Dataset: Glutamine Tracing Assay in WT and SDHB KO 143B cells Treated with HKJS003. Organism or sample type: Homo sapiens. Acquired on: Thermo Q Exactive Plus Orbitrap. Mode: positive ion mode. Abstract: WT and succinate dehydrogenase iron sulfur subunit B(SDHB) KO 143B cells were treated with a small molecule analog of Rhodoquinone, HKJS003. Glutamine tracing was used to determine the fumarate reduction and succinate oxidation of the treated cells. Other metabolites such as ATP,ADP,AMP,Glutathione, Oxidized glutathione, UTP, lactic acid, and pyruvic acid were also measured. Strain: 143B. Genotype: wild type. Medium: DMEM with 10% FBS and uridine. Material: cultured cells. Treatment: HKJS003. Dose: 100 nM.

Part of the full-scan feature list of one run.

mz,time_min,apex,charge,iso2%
87.510,1.95,9.8e4,-,-
548.347,1.95,6.0e4,-,-
752.558,1.97,3.3e5,1,27
716.523,1.97,2.8e5,1,-
792.554,1.97,2.7e5,1,-
794.568,1.97,2.2e5,1,-
742.538,1.97,2.2e5,1,-
740.524,1.97,2.0e5,1,-
862.631,1.97,1.7e5,1,-
424.363,1.97,1.6e5,-,-
778.574,1.97,1.5e5,1,-
89.842,1.97,1.5e5,-,-
882.600,1.97,1.4e5,1,-
167.034,1.97,1.2e5,-,-
113.133,1.97,1.0e5,-,-
878.570,1.97,9.4e4,1,-
330.246,1.97,6.9e4,-,-
536.504,1.97,6.5e4,-,-
279.159,2.00,3.7e5,-,-
190.050,2.00,3.5e5,-,-
856.584,2.00,3.5e5,1,-
854.569,2.00,3.1e5,1,-
82.956,2.00,2.1e5,-,-
860.616,2.00,2.1e5,-,-
81.506,2.00,1.7e5,-,-
226.180,2.00,1.7e5,-,-
352.230,2.00,1.5e5,-,-
791.579,2.00,1.2e5,-,-
780.589,2.00,1.2e5,-,-
244.191,2.00,1.1e5,-,-
702.540,2.00,1.0e5,-,-
121.029,2.00,9.5e4,-,-
816.589,2.00,9.4e4,-,-
828.553,2.00,7.9e4,-,-
690.507,2.00,7.1e4,-,-
700.528,2.00,5.8e4,-,-
363.310,2.00,5.6e4,-,-
804.553,2.02,4.0e5,1,-
858.599,2.02,2.2e5,1,-
87.176,2.02,2.1e5,-,-
431.384,2.02,1.5e5,-,-
86.952,2.02,1.5e5,-,-
728.522,2.02,1.4e5,1,-
764.558,2.02,1.4e5,-,-
798.598,2.02,1.3e5,1,-
87.287,2.02,1.0e5,-,-
88.289,2.02,9.9e4,-,-
89.618,2.02,9.5e4,-,-
556.442,2.02,8.9e4,-,-
92.509,2.02,8.5e4,-,-
89.954,2.02,8.4e4,-,-
95.086,2.02,8.4e4,-,-
87.063,2.02,7.8e4,-,-
822.598,2.02,7.3e4,-,-
71.086,2.02,7.2e4,-,-
802.627,2.02,7.1e4,-,-
731.577,2.02,6.9e4,-,-
752.520,2.02,6.6e4,-,-
496.421,2.02,6.2e4,-,-
87.623,2.02,6.0e4,-,-
724.598,2.02,5.4e4,-,-
88.513,2.02,5.0e4,-,-
822.635,2.05,4.5e5,1,-
690.542,2.05,4.5e5,1,-
740.583,2.05,3.6e5,1,-
87.511,2.05,2.9e5,-,-
81.506,2.05,2.5e5,-,-
778.538,2.05,2.0e5,1,-
369.352,2.05,1.5e5,-,-
85.399,2.05,1.5e5,-,-
84.284,2.05,1.4e5,-,-
776.581,2.05,1.4e5,-,-
336.311,2.05,1.2e5,-,-
319.284,2.05,9.4e4,-,-
90.066,2.05,8.9e4,-,-
752.625,2.05,8.1e4,-,-
209.154,2.05,8.0e4,-,-
88.065,2.05,7.1e4,-,-
82.952,2.05,7.1e4,-,-
688.525,2.05,7.0e4,-,-
600.468,2.05,6.9e4,-,-
81.171,2.05,6.9e4,-,-
848.651,2.05,6.3e4,-,-
826.593,2.05,6.2e4,-,-
81.618,2.05,6.0e4,-,-
409.372,2.05,5.6e4,-,-
190.144,2.05,5.2e4,-,-
84.621,2.07,4.3e5,1,-
421.317,2.07,3.6e5,1,-
754.538,2.07,3.4e5,1,-
710.550,2.07,2.8e5,1,80
720.552,2.07,2.7e5,1,-
82.956,2.07,2.7e5,-,-
84.397,2.07,2.2e5,-,-
79.841,2.07,1.9e5,-,-
692.523,2.07,1.5e5,1,-
87.398,2.07,1.5e5,-,-
714.567,2.07,1.5e5,-,-
81.393,2.07,1.4e5,-,-
84.732,2.07,1.3e5,-,-
82.732,2.07,1.2e5,-,-
78.504,2.07,1.1e5,-,-
449.349,2.07,1.0e5,-,-
756.589,2.07,9.9e4,-,-
308.279,2.07,9.9e4,-,-
861.618,2.07,8.6e4,-,-
436.400,2.07,8.4e4,-,-
78.280,2.07,7.4e4,-,-
79.953,2.07,7.4e4,-,-
781.593,2.07,7.1e4,-,-
85.842,2.07,6.6e4,-,-
82.843,2.07,6.3e4,-,-
85.846,2.07,6.3e4,-,-
326.178,2.07,6.0e4,-,-
682.520,2.07,5.8e4,-,-
123.117,2.07,5.7e4,-,-
702.507,2.07,5.4e4,-,-
800.616,2.09,2.7e5,1,-
730.574,2.09,1.9e5,-,-
171.138,2.09,1.8e5,-,-
246.152,2.09,1.7e5,-,-
664.528,2.09,1.7e5,-,-
432.238,2.09,1.6e5,-,-
839.634,2.09,1.2e5,-,-
125.000,2.09,1.2e5,-,-
159.065,2.09,1.2e5,-,-
277.200,2.09,1.1e5,-,-
294.228,2.09,8.6e4,-,-
291.253,2.09,7.5e4,-,-
685.204,2.12,3.8e5,-,-
345.275,2.12,2.9e5,-,-
387.180,2.12,1.8e5,-,-
361.237,2.12,1.7e5,-,-
331.227,2.12,1.7e5,-,-
243.183,2.12,1.4e5,-,-
391.341,2.12,1.3e5,-,-
83.067,2.12,1.1e5,-,-
404.207,2.12,1.0e5,-,-
634.480,2.12,9.1e4,-,-
864.645,2.12,8.8e4,-,-
212.118,2.12,8.6e4,-,-
87.624,2.12,6.7e4,-,-
406.295,2.12,5.8e4,-,-
286.274,2.12,5.5e4,-,-
367.132,2.14,4.5e5,-,-
686.202,2.14,2.9e5,1,-
343.227,2.14,1.8e5,-,-
373.237,2.14,1.6e5,-,-
750.618,2.14,1.0e5,-,-
233.154,2.14,9.8e4,-,-
825.654,2.14,8.9e4,-,-
313.216,2.14,7.0e4,-,-
662.511,2.14,6.7e4,-,-
675.544,2.17,4.3e5,1,15
183.078,2.17,3.7e5,-,-
689.559,2.17,2.0e5,-,-
550.351,2.17,1.4e5,-,-
524.299,2.17,9.8e4,-,-
140.011,2.17,9.0e4,-,-
155.047,2.17,8.7e4,-,-
494.361,2.17,8.3e4,-,-
316.321,2.17,7.9e4,-,-
840.642,2.17,7.0e4,-,-
269.165,2.19,3.6e5,1,-
78.175,2.19,1.5e5,-,-
98.985,2.19,1.4e5,-,-
482.325,2.19,1.2e5,-,-
172.170,2.19,9.2e4,-,-
729.591,2.19,8.0e4,-,-
113.071,2.19,7.6e4,-,-
636.496,2.19,6.6e4,-,-
78.286,2.19,6.6e4,-,-
228.196,2.21,2.8e5,-,-
272.131,2.21,2.8e5,-,-
506.360,2.21,1.3e5,-,-
428.374,2.21,1.3e5,-,-
811.666,2.21,1.1e5,-,-
425.374,2.21,6.4e4,-,-
725.558,2.21,4.5e4,-,-
426.358,2.24,2.0e5,-,-
480.309,2.24,1.3e5,-,-
546.356,2.24,1.1e5,-,-
438.298,2.24,9.6e4,-,-
550.387,2.24,9.2e4,-,-
568.341,2.24,8.7e4,-,-
785.652,2.24,7.2e4,-,-
97.065,2.24,6.9e4,-,-
709.596,2.24,6.4e4,-,-
508.377,2.26,4.5e5,1,-
434.339,2.26,4.2e5,1,-
480.345,2.26,3.8e5,1,-
307.111,2.26,2.7e5,-,-
400.342,2.26,2.6e5,1,-
436.355,2.26,2.5e5,-,-
759.223,2.26,2.4e5,1,35
221.154,2.26,2.1e5,-,-
189.069,2.26,1.8e5,-,-
373.062,2.26,1.7e5,-,-
399.358,2.26,1.5e5,-,-
123.081,2.26,1.1e5,-,-
161.042,2.26,1.1e5,-,-
510.357,2.26,1.0e5,-,-
142.032,2.26,1.0e5,-,-
204.105,2.26,9.8e4,-,-
731.606,2.26,8.4e4,-,-
422.174,2.26,8.3e4,-,-
408.195,2.26,8.2e4,-,-
800.650,2.26,7.0e4,-,-
258.116,2.26,6.6e4,-,-
754.633,2.26,5.5e4,-,-
515.413,2.26,4.7e4,-,-
520.338,2.29,2.0e5,-,-
288.290,2.29,1.9e5,-,-
544.340,2.29,1.9e5,1,-
466.330,2.29,1.5e5,-,-
408.324,2.29,1.4e5,-,-
251.185,2.29,1.4e5,-,-
571.261,2.29,1.2e5,-,-
317.189,2.29,1.1e5,-,-
251.164,2.29,8.2e4,-,-
258.279,2.29,7.2e4,-,-
398.327,2.29,6.7e4,-,-
508.341,2.29,6.6e4,-,-
502.360,2.29,6.4e4,-,-
220.133,2.29,5.8e4,-,-
812.672,2.29,5.8e4,-,-
383.218,2.29,5.6e4,-,-
494.324,2.31,3.4e5,1,-
758.222,2.31,2.8e5,-,-
833.241,2.31,1.1e5,-,-
500.354,2.31,9.8e4,-,-
834.239,2.31,9.7e4,-,-
564.359,2.31,9.4e4,-,-
518.322,2.31,7.0e4,-,-
186.113,2.31,4.8e4,-,-
191.129,2.31,4.0e4,-,-
372.310,2.33,9.0e4,-,-
353.048,2.33,8.2e4,-,-
787.667,2.33,6.3e4,-,-
180.102,2.36,4.5e5,-,-
230.248,2.36,3.3e5,1,-
120.081,2.36,2.5e5,-,-
146.118,2.36,2.2e5,-,-
274.274,2.36,2.2e5,-,-
468.309,2.36,2.2e5,-,-
287.081,2.36,1.0e5,-,-
268.263,2.36,7.1e4,-,-
198.185,2.36,6.2e4,-,-
491.361,2.36,5.0e4,-,-
813.684,2.38,4.0e5,1,30
244.191,2.38,3.5e5,-,-
298.274,2.38,2.6e5,-,-
432.280,2.38,1.9e5,-,-
190.050,2.38,1.4e5,-,-
476.307,2.38,1.3e5,-,-
760.615,2.38,8.8e4,-,-
286.274,2.38,7.3e4,-,-
240.232,2.41,3.5e5,-,-
188.143,2.41,7.0e4,-,-
185.201,2.41,4.9e4,-,-
286.238,2.41,4.4e4,-,-
388.254,2.43,2.2e5,-,-
164.074,2.43,2.1e5,-,-
272.258,2.43,1.5e5,-,-
246.243,2.43,1.1e5,-,-
280.264,2.43,9.4e4,-,-
190.090,2.43,8.9e4,-,-
202.217,2.43,8.5e4,-,-
265.112,2.43,7.6e4,-,-
190.032,2.43,7.3e4,-,-
245.186,2.43,6.9e4,-,-
254.248,2.43,6.0e4,-,-
219.113,2.46,3.8e5,1,-
344.228,2.46,3.4e5,-,-
832.240,2.46,1.2e5,-,-
316.285,2.46,6.5e4,-,-
168.102,2.46,2.9e4,-,-
202.086,2.48,2.9e5,-,-
184.061,2.48,1.6e5,-,-
265.130,2.48,6.3e4,-,-
906.259,2.48,5.4e4,-,-
230.175,2.48,5.1e4,-,-
196.097,2.50,3.9e5,-,-
300.202,2.50,2.7e5,-,-
528.180,2.50,2.6e5,-,-
573.238,2.50,2.4e5,-,-
283.175,2.50,2.1e5,-,-
315.264,2.50,1.9e5,-,-
284.197,2.50,1.7e5,-,-
222.112,2.50,5.5e4,-,-
179.070,2.50,5.3e4,-,-
835.239,2.50,4.8e4,-,-
600.288,2.50,4.7e4,-,-
163.123,2.50,4.0e4,-,-
239.139,2.53,4.1e5,1,-
302.305,2.53,2.4e5,1,-
256.175,2.53,1.6e5,-,-
194.081,2.53,1.3e5,-,-
261.069,2.53,1.2e5,-,-
353.116,2.53,1.2e5,-,-
572.292,2.53,9.6e4,-,-
134.064,2.53,9.4e4,-,-
136.076,2.53,8.4e4,-,-
231.170,2.53,8.1e4,-,-
527.271,2.53,7.4e4,-,-
499.276,2.53,7.4e4,-,-
204.123,2.53,6.4e4,-,-
292.108,2.53,6.1e4,-,-
137.060,2.53,6.1e4,-,-
133.086,2.53,4.4e4,-,-
210.113,2.53,3.9e4,-,-
229.155,2.53,3.8e4,-,-
177.113,2.53,3.7e4,-,-
218.212,2.53,3.6e4,-,-
108.081,2.53,3.6e4,-,-
120.091,2.53,3.6e4,-,-
95.061,2.55,3.5e5,-,-
352.075,2.55,6.5e4,-,-
515.169,2.55,5.2e4,-,-
326.378,2.55,5.0e4,-,-
228.123,2.55,4.6e4,-,-
119.084,2.55,4.0e4,-,-
100.051,2.58,3.8e4,-,-
214.099,2.58,3.3e4,-,-
167.016,2.60,5.6e4,-,-
155.118,2.63,5.5e4,-,-
223.169,2.63,4.0e4,-,-
104.037,2.63,2.9e4,-,-
121.040,2.63,2.8e4,-,-
165.102,2.65,2.5e4,-,-
380.164,2.67,4.1e5,-,-
335.106,2.67,2.2e5,-,-
192.138,2.67,1.4e5,-,-
416.373,2.67,1.2e5,-,-
223.123,2.67,1.0e5,-,-
576.466,2.67,5.6e4,-,-
483.409,2.67,5.2e4,-,-
137.071,2.67,5.1e4,-,-
336.311,2.67,4.7e4,-,-
154.123,2.67,4.6e4,-,-
556.442,2.67,4.1e4,-,-
141.066,2.67,3.9e4,-,-
251.200,2.67,3.7e4,-,-
590.427,2.67,2.8e4,-,-
81.070,2.67,2.5e4,-,-
267.145,2.70,2.7e5,1,-
118.082,2.70,5.9e4,-,-
178.115,2.70,5.4e4,-,-
183.092,2.70,4.9e4,-,-
87.056,2.70,3.7e4,-,-
153.091,2.70,3.7e4,-,-
105.111,2.70,3.6e4,-,-
204.069,2.70,3.5e4,-,-
134.071,2.70,2.8e4,-,-
132.081,2.72,5.0e4,-,-
227.164,2.72,4.2e4,-,-
185.165,2.72,3.3e4,-,-
185.129,2.72,3.2e4,-,-
150.078,2.72,3.1e4,-,-
140.126,2.72,2.7e4,-,-
130.065,2.75,3.3e4,-,-
130.154,2.77,6.5e4,-,-
186.058,2.77,5.9e4,-,-
97.040,2.77,3.3e4,-,-
84.064,2.80,3.1e4,-,-
162.058,2.82,3.8e5,-,-
332.331,2.82,1.4e5,-,-
560.471,2.82,9.0e4,-,-
130.164,2.82,7.1e4,-,-
247.079,2.82,6.7e4,-,-
118.091,2.82,5.0e4,-,-
236.060,2.82,4.3e4,-,-
144.102,2.82,4.1e4,-,-
145.097,2.82,4.0e4,-,-
678.479,2.82,3.8e4,-,-
227.175,2.82,3.6e4,-,-
236.165,2.82,3.2e4,-,-
980.277,2.82,2.9e4,-,-
558.277,2.85,4.3e4,-,-
369.428,2.85,4.3e4,-,-
91.095,2.85,3.0e4,-,-
203.184,2.85,2.4e4,-,-
169.076,2.87,2.8e5,-,-
101.116,2.87,4.5e4,-,-
118.082,2.87,4.3e4,-,-
571.461,2.87,3.7e4,-,-
339.264,2.87,3.0e4,-,-
473.305,2.87,2.8e4,-,-
117.139,2.87,2.7e4,-,-
312.362,2.89,2.2e5,1,-
168.123,2.89,5.5e4,-,-
363.310,2.89,2.8e4,-,-
100.076,2.92,2.5e5,-,-
130.086,2.92,1.8e5,-,-
89.060,2.92,5.7e4,-,-
166.123,2.92,3.8e4,-,-
188.129,2.92,3.6e4,-,-
135.103,2.94,5.1e4,-,-
118.091,2.94,4.6e4,-,-
333.335,2.94,3.5e4,-,-
